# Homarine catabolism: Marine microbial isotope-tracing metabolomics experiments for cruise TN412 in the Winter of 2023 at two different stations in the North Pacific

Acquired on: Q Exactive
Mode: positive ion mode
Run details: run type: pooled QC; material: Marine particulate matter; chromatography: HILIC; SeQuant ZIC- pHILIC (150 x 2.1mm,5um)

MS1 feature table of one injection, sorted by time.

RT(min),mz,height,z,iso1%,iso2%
18.22,112.051,4.4e4,-,-,-
18.24,324.077,4.7e4,-,-,-
18.24,198.185,3.8e4,-,-,-
18.27,178.986,3.4e4,-,-,-
18.30,82.538,1.4e5,-,-,-
18.31,204.942,3.5e4,-,-,-
18.33,119.069,1.7e5,-,-,-
18.33,112.051,4.0e4,-,-,-
18.34,128.954,3.0e5,-,-,-
18.34,105.045,3.6e4,-,-,-
18.36,95.050,2.4e5,-,-,-
18.36,259.148,9.6e4,-,-,-
18.36,77.039,7.1e4,-,-,-
18.39,104.071,3.6e5,-,-,-
18.39,112.051,4.0e4,-,-,-
18.41,170.068,5.5e4,-,-,-
18.42,318.112,5.7e4,-,-,-
18.42,239.985,3.9e4,-,-,-
18.44,282.030,6.1e4,-,-,-
18.44,253.965,5.2e4,-,-,-
18.44,228.232,3.6e4,-,-,-
18.45,142.004,3.8e4,-,-,-
18.47,94.546,4.4e4,-,-,-
18.51,75.056,3.4e5,-,-,-
18.53,128.954,3.0e5,-,-,-
18.53,95.050,2.2e5,-,-,-
18.53,256.264,1.8e5,-,-,-
18.59,318.903,3.6e4,-,-,-
18.61,104.071,3.5e5,-,-,-
18.61,95.050,2.3e5,-,-,-
18.61,130.086,7.8e4,-,-,-
18.61,84.081,3.9e4,-,-,-
18.62,147.113,1.3e5,-,-,-
18.64,302.925,4.0e4,-,-,-
18.70,326.884,3.2e4,-,-,-
18.75,260.912,1.0e5,-,-,-
18.75,345.916,3.7e4,-,-,-
18.76,303.959,3.1e4,-,-,-
18.80,75.056,3.4e5,-,-,-
18.80,120.973,1.7e5,-,-,-
18.81,284.927,5.3e4,-,-,-
18.83,95.050,2.2e5,-,-,-
18.89,236.953,6.9e4,-,-,-
18.89,222.953,6.1e4,-,-,-
18.89,199.181,3.0e4,-,-,-
18.90,124.087,1.3e5,-,-,-
18.92,214.971,3.1e4,-,-,-
19.05,341.862,3.8e4,-,-,-
19.06,347.866,5.4e4,-,-,-
19.06,441.913,3.2e4,-,-,-
19.08,344.929,7.2e4,-,-,-
19.08,259.937,3.0e4,-,-,-
19.09,112.051,3.8e4,-,-,-
19.09,187.108,3.6e4,-,-,-
19.11,262.888,2.7e5,-,-,-
19.11,274.959,1.2e5,-,-,-
19.11,101.027,7.4e4,-,-,-
19.11,306.852,5.2e4,-,-,-
19.11,320.929,4.6e4,-,-,-
19.11,321.913,4.1e4,-,-,-
19.13,284.870,1.2e5,-,-,-
19.13,303.902,1.2e5,-,-,-
19.13,325.884,9.0e4,-,-,-
19.13,360.906,5.2e4,-,-,-
19.13,366.911,4.8e4,-,-,-
19.13,319.880,4.5e4,-,-,-
19.13,279.915,4.1e4,-,-,-
19.13,94.546,3.7e4,-,-,-
19.22,137.984,7.6e4,-,-,-
19.28,104.071,3.3e5,-,-,-
19.28,179.997,3.7e4,-,-,-
19.31,137.984,7.0e4,-,-,-
19.38,104.071,3.2e5,-,-,-
19.38,123.067,4.9e4,-,-,-
19.41,94.546,4.4e4,-,-,-
19.44,176.122,1.1e5,-,-,-
19.46,176.116,7.1e4,-,-,-
19.46,112.051,3.8e4,-,-,-
19.46,130.098,3.7e4,-,-,-
19.52,75.056,3.4e5,-,-,-
19.52,94.546,4.5e4,-,-,-
19.55,95.050,2.0e5,-,-,-
19.57,62.061,2.0e5,-,-,-
19.60,98.072,3.4e5,-,-,-
19.64,95.050,1.9e5,-,-,-
19.69,120.972,1.7e5,-,-,-
19.72,104.071,3.0e5,-,-,-
19.72,112.062,1.0e5,-,-,-
19.72,80.050,7.7e4,-,-,-
19.72,137.984,6.9e4,-,-,-
19.74,83.061,2.7e5,-,-,-
19.74,124.087,1.3e5,1,9,-
19.75,118.087,3.5e5,-,-,-
19.75,194.940,3.1e4,-,-,-
19.77,120.973,1.5e5,-,-,-
19.77,60.058,4.0e4,-,-,-
19.77,218.955,3.1e4,-,-,-
19.83,337.899,5.3e4,-,-,-
19.85,104.071,3.0e5,-,-,-
19.85,196.974,3.2e4,-,-,-
19.86,88.076,2.6e5,-,-,-
19.88,137.984,6.4e4,-,-,-
19.89,94.546,4.5e4,-,-,-
19.91,104.071,3.2e5,-,-,-
19.92,95.050,2.4e5,-,-,-
20.00,74.061,2.0e5,-,-,-
20.02,140.004,7.3e4,-,-,-
20.08,120.973,1.7e5,-,-,-
20.10,94.546,3.7e4,-,-,-
20.11,118.087,3.3e5,-,-,-
20.11,104.071,2.9e5,-,-,-
20.11,195.975,1.2e5,-,-,-
20.19,60.045,2.3e5,-,-,-
20.19,85.077,1.8e5,-,-,-
20.19,103.087,6.6e4,-,-,-
20.22,137.984,7.0e4,-,-,-
20.28,60.058,3.9e4,-,-,-
20.35,104.071,3.0e5,-,-,-
20.42,94.546,4.9e4,-,-,-
20.44,112.051,4.8e4,-,-,-
20.44,111.067,4.3e4,-,-,-
20.44,60.058,3.5e4,-,-,-
20.45,267.977,3.1e4,-,-,-
20.47,94.046,3.4e5,-,-,-
20.49,137.984,7.2e4,-,-,-
20.55,95.050,2.6e5,-,-,-
20.56,60.058,4.3e4,-,-,-
20.63,96.089,9.2e4,-,-,-
20.67,94.546,4.2e4,-,-,-
20.71,60.058,3.7e4,-,-,-
20.77,137.984,8.7e4,-,-,-
20.78,120.973,1.6e5,-,-,-
20.80,119.082,3.7e4,-,-,-
20.81,95.050,2.2e5,-,-,-
20.83,104.071,2.8e5,-,-,-
20.83,77.039,5.3e4,-,-,-
20.88,118.087,3.2e5,-,-,-
20.88,128.954,2.6e5,-,-,-
20.89,104.071,2.5e5,-,-,-
20.92,95.050,2.4e5,-,-,-
20.94,98.072,3.0e5,-,-,-
20.94,103.087,6.2e4,-,-,-
20.95,74.061,2.3e5,-,-,-
21.02,95.050,2.5e5,-,-,-
21.08,74.061,2.4e5,-,-,-
21.17,77.039,5.6e4,-,-,-
21.20,88.076,2.6e5,-,-,-
21.24,137.984,7.4e4,-,-,-
21.25,112.051,3.4e4,-,-,-
21.30,95.050,2.6e5,-,-,-
21.31,74.061,2.5e5,-,-,-
21.36,118.087,3.2e5,-,-,-
21.36,90.526,5.7e4,-,-,-
21.38,104.071,3.0e5,-,-,-
21.38,137.984,7.4e4,-,-,-
21.39,136.950,5.3e4,-,-,-
21.45,83.061,2.7e5,-,-,-
21.45,94.546,4.8e4,-,-,-
21.47,62.061,1.9e5,-,-,-
21.50,95.050,2.7e5,-,-,-
21.53,118.087,3.0e5,-,-,-
21.55,104.071,2.8e5,-,-,-
21.56,137.984,7.4e4,-,-,-
21.61,118.087,3.3e5,-,-,-
21.64,83.061,2.3e5,1,6,-
21.72,104.071,2.8e5,-,-,-
21.75,77.039,5.9e4,-,-,-
21.80,95.050,2.7e5,-,-,-
21.83,94.046,3.0e5,-,-,-
21.83,104.071,2.9e5,-,-,-
21.83,268.893,4.5e4,-,-,-
21.91,95.050,2.8e5,-,-,-
21.92,94.547,3.7e4,-,-,-
21.92,278.910,3.0e4,-,-,-
21.94,74.061,2.3e5,-,-,-
21.94,177.055,5.7e4,-,-,-
21.96,120.973,1.7e5,-,-,-
21.96,94.546,4.4e4,-,-,-
21.96,223.097,4.3e4,-,-,-
22.00,145.108,3.6e4,-,-,-
22.02,95.050,2.6e5,-,-,-
22.02,304.937,3.5e4,-,-,-
22.08,88.076,2.7e5,-,-,-
22.10,85.077,1.7e5,-,-,-
22.13,104.071,2.9e5,-,-,-
22.16,112.087,8.2e4,-,-,-
22.16,111.092,7.7e4,-,-,-
22.16,234.918,7.4e4,-,-,-
22.16,137.082,7.3e4,-,-,-
22.16,126.066,5.9e4,-,-,-
22.16,109.076,5.6e4,-,-,-
22.16,108.056,3.7e4,-,-,-
22.16,156.077,3.4e4,-,-,-
22.16,131.082,3.2e4,-,-,-
22.17,95.050,2.7e5,-,-,-
22.22,98.072,3.4e5,1,8,-
22.31,95.050,3.0e5,-,-,-
22.31,62.982,1.3e5,-,-,-
22.31,168.946,4.3e4,-,-,-
22.33,118.087,3.0e5,-,-,-
